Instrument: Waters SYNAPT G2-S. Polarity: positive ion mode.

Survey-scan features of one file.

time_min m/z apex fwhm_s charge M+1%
13.84 195.0140 6.2e2 146 - -
13.84 751.2370 4.4e2 36 - -
13.84 384.0624 4.1e2 56 - -
13.84 613.1720 3.7e2 81 - -
13.84 233.9132 2.9e2 60 - -
13.90 220.9913 5.5e2 45 - -
13.90 280.1893 4.8e2 20 - -
13.90 800.2493 4.2e2 32 - -
13.90 219.0540 4.0e2 23 - -
13.90 489.2911 3.1e2 68 - -
13.90 261.1969 2.7e2 52 - -
13.90 168.0474 2.3e2 40 - -
13.96 122.9566 4.4e2 233 - -
13.96 280.0934 4.2e2 32 - -
13.96 176.1068 3.8e2 85 - -
13.96 195.1856 3.4e2 60 - -
14.04 837.2445 6.6e2 65 - -
14.04 689.1988 6.2e2 13 - -
14.04 763.2246 4.9e2 48 - -
14.04 187.1269 3.5e2 48 - -
14.04 297.1728 3.4e2 76 - -
14.04 261.1317 3.0e2 48 - -
14.04 237.1580 2.8e2 53 - -
14.09 401.2372 6.4e2 205 - -
14.09 216.9287 6.0e2 169 - -
14.09 323.1929 4.9e2 76 - -
14.09 170.1173 4.3e2 73 - -
14.09 231.2508 4.3e2 269 - -
14.17 172.1083 1.2e3 28 - -
14.17 265.0346 6.8e2 53 - -
14.17 358.3046 6.0e2 73 - -
14.17 457.2689 4.8e2 36 - -
14.17 354.2831 4.0e2 121 - -
14.17 240.9978 2.5e2 28 - -
14.23 155.9781 1.0e3 226 - -
14.23 133.0969 5.6e2 28 - -
14.23 371.0978 3.2e2 21 - -
14.23 308.2348 3.0e2 28 - -
14.23 371.0624 2.6e2 36 - -
14.31 158.0924 7.5e2 41 - -
14.31 371.3239 5.1e2 96 - -
14.31 462.2903 3.1e2 43 - -
14.31 325.2107 3.1e2 81 - -
14.31 787.6768 2.8e2 28 - -
14.37 158.1286 1.5e3 23 - -
14.37 228.0901 1.0e3 105 - -
14.37 240.9650 9.7e2 162 - -
14.37 195.1222 7.7e2 16 - -
14.37 158.9588 6.2e2 80 - -
14.37 356.9873 5.4e2 113 - -
14.37 258.1106 3.9e2 36 - -
14.37 174.9732 3.2e2 52 - -
14.37 506.2772 2.7e2 36 - -
14.37 476.3060 2.6e2 28 - -
14.43 327.1983 6.9e2 36 - -
14.43 119.0881 4.9e2 73 - -
14.43 361.0225 3.3e2 76 - -
14.51 100.0758 1.5e3 35 - -
14.51 296.1701 1.1e3 138 - -
14.51 307.0468 9.6e2 101 - -
14.51 404.1744 5.0e2 21 - -
14.51 193.1321 4.2e2 68 - -
14.51 163.9879 3.9e2 85 - -
14.51 550.3408 3.6e2 116 - -
14.51 125.0600 3.5e2 221 - -
14.51 340.1951 3.4e2 36 - -
14.51 135.1185 3.4e2 28 - -
14.51 141.9671 3.0e2 28 - -
14.56 180.1019 4.2e2 105 - -
14.56 206.1388 2.3e2 32 - -
14.64 133.1000 5.2e2 73 - -
14.64 283.0130 4.8e2 191 - -
14.64 109.1016 4.2e2 78 - -
14.64 187.1086 3.7e2 32 - -
14.64 120.1018 3.1e2 56 - -
14.64 506.3162 3.1e2 56 - -
14.64 164.1052 2.9e2 36 - -
14.70 546.2728 4.4e2 65 - -
14.70 371.2314 4.0e2 43 - -
14.70 265.0312 3.7e2 76 - -
14.70 157.0430 3.5e2 60 - -
14.70 129.1028 3.1e2 43 - -
14.70 184.1695 2.9e2 48 - -
14.78 130.0867 2.9e2 28 - -
14.84 166.1074 1.5e3 286 - -
14.84 143.0137 8.8e2 78 - -
14.84 170.0952 5.4e2 36 - -
14.84 170.1288 4.1e2 65 - -
14.84 111.0919 4.0e2 124 - -
14.84 328.2077 3.8e2 53 - -
14.84 837.2242 3.5e2 32 - -
14.84 229.1539 3.3e2 45 - -
14.84 212.9880 3.0e2 32 - -
14.84 176.1283 3.0e2 124 - -
14.90 399.0349 1.4e3 128 - -
14.90 161.0242 1.2e3 206 - -
14.90 184.0733 1.0e3 20 - -
14.90 241.2352 8.8e2 40 - -
14.90 157.9616 7.9e2 129 - -
14.90 265.0008 7.9e2 201 - -
14.90 279.0110 7.1e2 154 - -
14.90 316.9784 5.8e2 48 - -
14.90 181.1588 5.6e2 85 - -
14.90 237.1610 4.9e2 61 - -
14.90 238.1809 3.9e2 85 - -
14.90 376.9981 3.5e2 76 - -
14.90 153.0906 3.4e2 76 - -
14.90 520.3305 3.4e2 32 - -
14.90 723.5007 3.0e2 36 - -
14.98 132.1020 7.4e2 169 - -
14.98 105.9539 6.0e2 116 - -
14.98 375.0951 5.9e2 40 - -
14.98 105.0335 4.9e2 61 - -
14.98 181.9982 4.7e2 81 - -
14.98 375.9991 4.6e2 104 - -
14.98 309.1868 3.5e2 35 - -
14.98 197.1277 2.7e2 69 - -
15.03 383.0607 9.8e2 153 - -
15.03 173.9883 8.5e2 121 - -
15.03 219.0507 7.1e2 76 - -
15.03 209.1648 6.1e2 33 - -
15.03 165.0880 2.6e2 96 - -
15.03 154.1217 2.2e2 40 - -
15.11 536.1650 1.3e3 25 - -
15.11 245.0267 1.0e3 52 - -
15.11 253.1426 5.8e2 85 - -
15.11 297.2176 5.7e2 36 - -
15.11 399.2494 4.2e2 60 - -
15.11 179.1172 3.3e2 52 - -
15.17 751.2340 9.0e2 40 - -
15.17 294.2033 4.0e2 76 - -
15.17 281.1847 3.2e2 53 - -
15.17 151.0971 2.9e2 36 - -
15.25 103.9557 1.5e3 294 - -
15.25 689.2010 6.6e2 45 - -
15.25 219.0489 5.4e2 32 - -
15.31 751.2186 5.4e2 36 - -
15.31 220.9913 4.9e2 56 - -
15.31 280.0963 4.5e2 89 - -
15.31 125.1073 3.6e2 25 - -
15.31 306.3065 3.2e2 85 - -
15.31 786.5855 3.1e2 28 - -
15.31 149.0959 2.3e2 33 - -
15.37 149.0600 8.0e2 227 - -
15.37 429.2386 7.1e2 546 - -
15.37 235.9124 5.0e2 90 - -
15.37 419.0387 3.7e2 40 - -
15.37 487.5059 3.3e2 23 - -
15.45 413.2653 6.6e2 109 - -
15.45 750.5211 5.0e2 72 - -
15.45 600.4664 3.9e2 85 - -
15.45 187.1263 2.6e2 33 - -
15.50 194.8861 1.1e3 80 - -
15.50 815.6924 8.2e2 32 - -
15.50 358.0682 7.4e2 182 - -
15.50 191.0549 4.5e2 68 - -
15.50 195.1127 4.5e2 93 - -
15.58 343.0146 1.1e3 154 - -
15.58 813.6320 1.1e3 32 1 82
15.58 792.7030 8.8e2 37 - -
15.58 787.6108 7.8e2 24 - -
15.58 761.6001 7.5e2 28 - -
15.58 151.8619 4.8e2 118 - -
15.58 212.1648 4.4e2 153 - -
15.58 475.0013 4.2e2 102 - -
15.58 280.1908 3.7e2 105 - -
15.64 827.6489 1.2e3 32 1 63
15.64 400.9827 1.2e3 97 1 43
15.64 192.8883 1.2e3 72 - -
15.64 775.6181 1.0e3 24 - -
15.64 209.9148 8.4e2 72 - -
15.64 839.6511 8.2e2 25 - -
15.64 795.7131 6.8e2 28 - -
15.64 818.7198 6.7e2 28 1 71
15.64 599.5025 5.4e2 90 - -
15.64 233.9149 5.1e2 105 - -
15.64 457.2724 5.0e2 48 - -
15.64 325.9869 4.7e2 28 - -
15.64 755.6867 4.3e2 25 - -
15.64 209.0293 3.7e2 40 - -
15.64 759.6415 3.7e2 32 - -
15.72 801.6339 1.4e3 20 1 37
15.72 806.7156 1.3e3 40 1 65
15.72 209.0114 1.3e3 195 - -
15.72 781.7071 1.1e3 20 - -
15.72 849.7561 1.0e3 48 - -
15.72 780.7043 1.0e3 33 - -
15.72 832.7339 7.2e2 28 - -
15.72 841.7150 6.6e2 25 - -
15.72 833.7372 6.4e2 28 - -
15.72 787.6792 6.4e2 52 - -
15.72 120.9822 6.2e2 110 - -
15.72 766.6921 6.0e2 33 - -
15.72 192.9799 5.7e2 127 - -
15.72 785.6621 5.2e2 41 - -
15.72 153.8601 4.3e2 85 - -
15.78 838.7637 1.4e3 12 - -
15.78 813.6858 9.7e2 33 - -
15.78 799.6763 9.2e2 24 1 55
15.78 814.6903 8.1e2 37 - -
